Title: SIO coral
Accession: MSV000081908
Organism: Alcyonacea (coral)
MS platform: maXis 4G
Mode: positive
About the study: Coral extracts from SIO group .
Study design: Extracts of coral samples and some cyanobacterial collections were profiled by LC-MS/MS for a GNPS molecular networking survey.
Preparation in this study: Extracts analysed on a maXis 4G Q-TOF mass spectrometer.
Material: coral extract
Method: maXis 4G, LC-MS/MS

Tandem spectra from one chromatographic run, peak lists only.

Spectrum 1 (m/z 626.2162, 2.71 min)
mz | INTENSITY
:-: | :-:
421.174 | 48
422.104 | 16
422.179 | 23
423.184 | 14
453.145 | 56
568.173 | 76
569.180 | 48
570.186 | 31
571.174 | 17
626.216 | 100

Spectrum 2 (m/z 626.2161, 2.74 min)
mz | INTENSITY
:-: | :-:
218.116 | 54
421.175 | 61
422.180 | 58
423.187 | 33
453.145 | 46
479.215 | 26
568.172 | 100
569.173 | 36
570.187 | 79
626.216 | 76

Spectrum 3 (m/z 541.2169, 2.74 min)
mz | INTENSITY
:-: | :-:
192.102 | 10
204.100 | 19
206.083 | 15
206.119 | 10
228.078 | 14
259.117 | 14
274.142 | 62
275.149 | 19
539.205 | 18
541.216 | 100

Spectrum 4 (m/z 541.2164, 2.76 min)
mz | INTENSITY
:-: | :-:
191.091 | 11
204.102 | 17
205.107 | 14
243.098 | 13
259.119 | 18
274.104 | 15
274.142 | 100
275.146 | 16
538.193 | 11
541.217 | 67

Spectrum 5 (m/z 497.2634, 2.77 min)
mz | INTENSITY
:-: | :-:
202.084 | 23
218.120 | 43
232.091 | 23
274.142 | 78
382.126 | 26
439.222 | 91
440.223 | 27
481.198 | 100
482.198 | 26
497.263 | 38

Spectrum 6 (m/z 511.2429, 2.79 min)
mz | INTENSITY
:-: | :-:
204.101 | 10
218.115 | 22
246.074 | 22
274.144 | 8
407.159 | 27
408.163 | 10
422.181 | 27
453.201 | 100
454.203 | 21
511.242 | 39

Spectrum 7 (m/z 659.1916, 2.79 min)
mz | INTENSITY
:-: | :-:
186.091 | 11
187.094 | 9
218.116 | 62
274.141 | 13
570.104 | 28
571.104 | 11
601.147 | 100
602.151 | 21
603.152 | 17
659.189 | 80

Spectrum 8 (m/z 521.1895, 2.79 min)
mz | INTENSITY
:-: | :-:
204.099 | 16
346.165 | 9
349.153 | 11
378.157 | 21
389.148 | 21
433.175 | 14
446.138 | 11
461.170 | 35
505.196 | 11
521.190 | 100

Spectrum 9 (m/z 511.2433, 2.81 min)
mz | INTENSITY
:-: | :-:
186.090 | 7
218.116 | 25
246.075 | 15
407.159 | 19
408.164 | 8
422.182 | 17
423.188 | 10
453.200 | 100
454.204 | 25
511.242 | 42

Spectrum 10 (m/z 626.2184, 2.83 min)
mz | INTENSITY
:-: | :-:
218.117 | 12
421.175 | 33
422.105 | 8
422.179 | 10
453.147 | 21
479.218 | 8
568.175 | 100
569.178 | 21
570.175 | 6
626.217 | 91

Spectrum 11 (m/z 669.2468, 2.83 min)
mz | INTENSITY
:-: | :-:
390.134 | 15
421.179 | 16
422.183 | 17
553.157 | 34
609.190 | 24
611.206 | 74
612.209 | 56
613.213 | 16
667.229 | 24
669.245 | 100

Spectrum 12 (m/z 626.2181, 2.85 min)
mz | INTENSITY
:-: | :-:
218.117 | 20
390.134 | 12
421.176 | 55
422.104 | 12
422.180 | 14
453.147 | 30
454.150 | 13
568.174 | 96
569.179 | 28
626.217 | 100

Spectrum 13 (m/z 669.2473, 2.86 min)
mz | INTENSITY
:-: | :-:
204.103 | 16
218.117 | 22
274.147 | 12
421.172 | 25
453.147 | 23
465.149 | 14
553.165 | 16
611.204 | 100
612.208 | 22
669.247 | 81

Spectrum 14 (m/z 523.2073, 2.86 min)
mz | INTENSITY
:-: | :-:
189.080 | 18
202.086 | 12
204.101 | 37
216.099 | 25
230.119 | 16
233.137 | 13
274.071 | 12
274.143 | 31
505.196 | 28
523.207 | 100

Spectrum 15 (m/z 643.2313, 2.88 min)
mz | INTENSITY
:-: | :-:
204.100 | 11
274.142 | 47
404.145 | 10
528.131 | 12
554.145 | 16
585.190 | 100
586.196 | 37
587.186 | 13
641.212 | 14
643.232 | 85

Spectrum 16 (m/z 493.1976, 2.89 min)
mz | INTENSITY
:-: | :-:
156.138 | 11
189.080 | 14
192.103 | 13
216.100 | 11
243.100 | 10
259.119 | 14
260.119 | 10
274.144 | 100
275.143 | 27
493.198 | 25

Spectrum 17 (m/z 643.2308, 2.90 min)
mz | INTENSITY
:-: | :-:
204.100 | 17
218.117 | 29
274.136 | 12
389.124 | 11
528.131 | 25
585.189 | 100
586.193 | 39
587.190 | 15
641.212 | 11
643.230 | 88

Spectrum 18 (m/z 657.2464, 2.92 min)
mz | INTENSITY
:-: | :-:
186.093 | 11
218.116 | 21
274.142 | 53
468.111 | 12
542.147 | 17
599.206 | 100
600.209 | 37
601.206 | 16
655.228 | 16
657.246 | 52

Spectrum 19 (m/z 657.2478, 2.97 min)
mz | INTENSITY
:-: | :-:
204.102 | 9
218.116 | 20
274.144 | 35
404.150 | 11
542.146 | 20
568.161 | 11
599.205 | 100
600.207 | 39
601.207 | 18
657.249 | 77

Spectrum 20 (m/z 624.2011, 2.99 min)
mz | INTENSITY
:-: | :-:
204.101 | 23
273.160 | 17
274.142 | 50
275.146 | 14
419.156 | 15
477.200 | 57
478.210 | 18
566.149 | 12
622.029 | 18
624.201 | 100

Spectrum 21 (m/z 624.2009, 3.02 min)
mz | INTENSITY
:-: | :-:
204.101 | 9
274.143 | 43
378.132 | 6
419.160 | 19
477.200 | 47
478.205 | 18
479.207 | 6
566.159 | 10
622.025 | 14
624.200 | 100

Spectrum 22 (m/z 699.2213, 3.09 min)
mz | INTENSITY
:-: | :-:
248.177 | 4
259.119 | 4
260.118 | 6
274.144 | 100
275.110 | 4
275.146 | 32
276.151 | 6
614.065 | 4
667.211 | 4
699.218 | 14

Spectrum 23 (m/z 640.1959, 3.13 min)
mz | INTENSITY
:-: | :-:
204.099 | 10
218.081 | 13
232.096 | 100
233.098 | 18
404.114 | 7
435.152 | 7
493.196 | 7
582.152 | 61
583.159 | 29
640.195 | 61

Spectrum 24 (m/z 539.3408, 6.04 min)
mz | INTENSITY
:-: | :-:
273.168 | 8
289.147 | 39
290.154 | 10
291.154 | 5
291.184 | 5
307.155 | 100
308.159 | 24
309.166 | 13
325.168 | 19

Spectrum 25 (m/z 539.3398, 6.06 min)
mz | INTENSITY
:-: | :-:
233.082 | 3
273.170 | 6
289.146 | 46
290.148 | 10
291.181 | 4
307.158 | 100
308.159 | 19
309.172 | 3
325.167 | 13
326.173 | 4

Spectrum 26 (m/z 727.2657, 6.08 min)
mz | INTENSITY
:-: | :-:
183.066 | 13
437.253 | 31
455.258 | 13
465.249 | 19
635.253 | 13
665.265 | 17
667.262 | 21
683.282 | 13
685.267 | 15
727.265 | 100

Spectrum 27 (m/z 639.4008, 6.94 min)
mz | INTENSITY
:-: | :-:
181.101 | 6
268.141 | 5
417.248 | 8
533.339 | 6
563.346 | 8
581.354 | 8
582.356 | 11
621.404 | 9
637.392 | 6
639.399 | 100

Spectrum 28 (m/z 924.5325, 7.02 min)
mz | INTENSITY
:-: | :-:
274.148 | 10
286.108 | 6
645.240 | 8
668.019 | 6
677.988 | 6
789.984 | 8
919.776 | 6
921.871 | 9
922.013 | 100
923.018 | 32

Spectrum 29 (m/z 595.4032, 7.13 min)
mz | INTENSITY
:-: | :-:
218.121 | 10
225.127 | 8
301.197 | 10
317.178 | 96
317.233 | 12
318.179 | 29
335.189 | 100
336.190 | 34
355.237 | 9
563.238 | 12

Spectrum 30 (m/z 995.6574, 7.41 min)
mz | INTENSITY
:-: | :-:
329.164 | 3
509.324 | 100
510.325 | 22
511.329 | 11
623.383 | 4

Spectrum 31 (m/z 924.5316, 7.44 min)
mz | INTENSITY
:-: | :-:
298.112 | 6
509.307 | 5
565.964 | 5
645.263 | 7
646.241 | 6
657.975 | 5
789.991 | 7
921.937 | 11
922.010 | 100
923.014 | 18

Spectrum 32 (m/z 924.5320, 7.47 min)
mz | INTENSITY
:-: | :-:
207.132 | 5
329.984 | 5
451.960 | 6
490.734 | 5
566.959 | 5
645.223 | 9
677.994 | 6
921.901 | 11
922.009 | 100
923.013 | 26

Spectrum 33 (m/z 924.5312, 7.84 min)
mz | INTENSITY
:-: | :-:
551.204 | 18
552.214 | 10
595.191 | 12
628.214 | 10
645.234 | 25
646.236 | 18
789.986 | 12
922.009 | 100
923.016 | 34
924.536 | 14

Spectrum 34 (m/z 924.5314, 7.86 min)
mz | INTENSITY
:-: | :-:
551.206 | 14
552.208 | 10
569.218 | 13
595.192 | 13
627.217 | 26
645.226 | 30
646.233 | 17
922.010 | 100
923.017 | 35
924.536 | 21

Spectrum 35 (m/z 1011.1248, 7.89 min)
mz | INTENSITY
:-: | :-:
237.171 | 6
527.324 | 5
604.386 | 7
659.421 | 12
681.412 | 100
681.912 | 16
682.415 | 67
682.907 | 8
683.415 | 11
684.429 | 7

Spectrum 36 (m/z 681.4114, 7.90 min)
mz | INTENSITY
:-: | :-:
157.100 | 10
263.202 | 5
449.287 | 5
467.292 | 6
527.310 | 5
603.383 | 6
621.391 | 7
622.386 | 5
663.394 | 9
681.415 | 100

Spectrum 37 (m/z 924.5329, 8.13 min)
mz | INTENSITY
:-: | :-:
552.206 | 7
569.207 | 10
601.245 | 7
645.222 | 13
677.977 | 9
789.987 | 6
922.009 | 100
922.465 | 6
923.019 | 35
924.545 | 6

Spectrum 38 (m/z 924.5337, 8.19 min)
mz | INTENSITY
:-: | :-:
551.208 | 23
569.211 | 12
601.247 | 10
627.211 | 9
645.230 | 39
646.237 | 16
647.239 | 8
922.009 | 100
923.011 | 24
924.527 | 21

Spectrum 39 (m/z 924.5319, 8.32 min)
mz | INTENSITY
:-: | :-:
551.205 | 13
569.221 | 8
627.232 | 6
645.221 | 13
646.225 | 9
677.975 | 6
921.915 | 16
922.011 | 100
923.016 | 31
924.535 | 14

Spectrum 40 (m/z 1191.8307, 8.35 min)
mz | INTENSITY
:-: | :-:
317.043 | 5
607.290 | 2
607.412 | 100
608.329 | 3
608.416 | 40
609.356 | 4
609.417 | 22
610.420 | 4
1191.824 | 2

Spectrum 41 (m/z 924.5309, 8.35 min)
mz | INTENSITY
:-: | :-:
595.192 | 9
607.420 | 8
613.221 | 6
627.219 | 7
645.234 | 14
677.975 | 11
789.995 | 6
922.010 | 100
923.015 | 28
924.521 | 11

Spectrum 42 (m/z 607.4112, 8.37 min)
mz | INTENSITY
:-: | :-:
175.111 | 4
177.186 | 3
335.206 | 3
384.140 | 4
459.280 | 3
467.299 | 3
515.345 | 3
516.357 | 3
589.404 | 4
607.410 | 100

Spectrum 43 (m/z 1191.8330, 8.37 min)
mz | INTENSITY
:-: | :-:
607.411 | 100
608.287 | 6
608.415 | 44
609.348 | 5
609.417 | 24

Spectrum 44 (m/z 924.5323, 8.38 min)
mz | INTENSITY
:-: | :-:
551.201 | 9
552.209 | 8
595.191 | 6
596.198 | 6
645.233 | 18
677.971 | 9
789.996 | 12
922.013 | 100
922.924 | 7
923.007 | 29

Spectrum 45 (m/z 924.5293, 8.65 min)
mz | INTENSITY
:-: | :-:
551.204 | 9
565.962 | 10
585.440 | 17
602.246 | 9
627.232 | 8
646.232 | 11
677.968 | 8
789.991 | 12
922.009 | 100
923.007 | 24

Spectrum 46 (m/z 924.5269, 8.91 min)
mz | INTENSITY
:-: | :-:
569.205 | 9
627.213 | 5
645.226 | 13
677.987 | 6
755.398 | 6
789.997 | 5
865.451 | 5
921.845 | 6
922.005 | 100
923.014 | 16

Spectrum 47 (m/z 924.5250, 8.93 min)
mz | INTENSITY
:-: | :-:
645.177 | 11
645.229 | 18
646.235 | 10
789.997 | 15
865.474 | 9
866.472 | 11
921.876 | 13
922.011 | 100
923.018 | 45
924.528 | 16

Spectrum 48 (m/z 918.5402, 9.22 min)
mz | INTENSITY
:-: | :-:
157.128 | 75
552.231 | 66
639.241 | 100
639.389 | 51
918.541 | 89

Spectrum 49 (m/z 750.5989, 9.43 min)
mz | INTENSITY
:-: | :-:
171.010 | 4
189.007 | 3
301.140 | 22
301.171 | 3
360.338 | 5
413.265 | 100
413.361 | 2
414.157 | 3
414.270 | 24
415.267 | 3

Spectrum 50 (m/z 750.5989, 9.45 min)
mz | INTENSITY
:-: | :-:
173.127 | 8
189.016 | 7
238.977 | 9
301.140 | 18
302.147 | 6
413.197 | 10
413.267 | 100
414.266 | 37
512.179 | 8
599.744 | 7

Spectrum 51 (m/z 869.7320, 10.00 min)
mz | INTENSITY
:-: | :-:
184.073 | 7
446.360 | 100
447.364 | 18
448.368 | 18
449.380 | 5
619.611 | 8

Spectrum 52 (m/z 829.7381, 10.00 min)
mz | INTENSITY
:-: | :-:
109.108 | 4
280.227 | 4
378.381 | 10
379.371 | 6
406.368 | 100
407.369 | 20
408.380 | 17
409.388 | 4
424.379 | 10
425.379 | 6

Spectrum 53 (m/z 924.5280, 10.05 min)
mz | INTENSITY
:-: | :-:
551.204 | 10
595.200 | 14
645.231 | 22
646.236 | 25
789.991 | 21
921.924 | 10
922.010 | 100
922.910 | 10
923.019 | 32
924.536 | 15

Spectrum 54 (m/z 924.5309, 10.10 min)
mz | INTENSITY
:-: | :-:
551.201 | 13
569.213 | 10
585.210 | 10
595.194 | 30
645.231 | 38
646.238 | 17
789.995 | 12
922.013 | 100
923.009 | 32
924.530 | 20

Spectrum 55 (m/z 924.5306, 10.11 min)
mz | INTENSITY
:-: | :-:
551.210 | 11
595.197 | 12
613.208 | 12
627.224 | 11
645.228 | 47
646.230 | 16
921.864 | 10
922.004 | 100
923.018 | 32
924.544 | 12

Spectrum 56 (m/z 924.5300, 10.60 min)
mz | INTENSITY
:-: | :-:
215.185 | 9
541.217 | 12
586.211 | 10
645.238 | 28
648.274 | 10
789.985 | 11
844.066 | 10
922.013 | 100
923.008 | 30
924.527 | 14

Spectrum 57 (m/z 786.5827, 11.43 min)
mz | INTENSITY
:-: | :-:
207.100 | 52
235.096 | 44
275.125 | 24
279.086 | 100
297.096 | 58
409.222 | 37
617.410 | 23
674.452 | 27
784.558 | 26
786.585 | 65

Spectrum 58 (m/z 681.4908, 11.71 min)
mz | INTENSITY
:-: | :-:
495.262 | 37
496.270 | 21
551.324 | 43
552.329 | 29
553.334 | 9
607.388 | 39
608.389 | 18
663.451 | 100
664.455 | 38
665.457 | 13

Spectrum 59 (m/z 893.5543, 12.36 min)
mz | INTENSITY
:-: | :-:
539.238 | 100
540.243 | 36
541.239 | 20
570.255 | 8
610.278 | 9
611.279 | 9
615.258 | 7
888.578 | 7
889.573 | 9
893.547 | 32
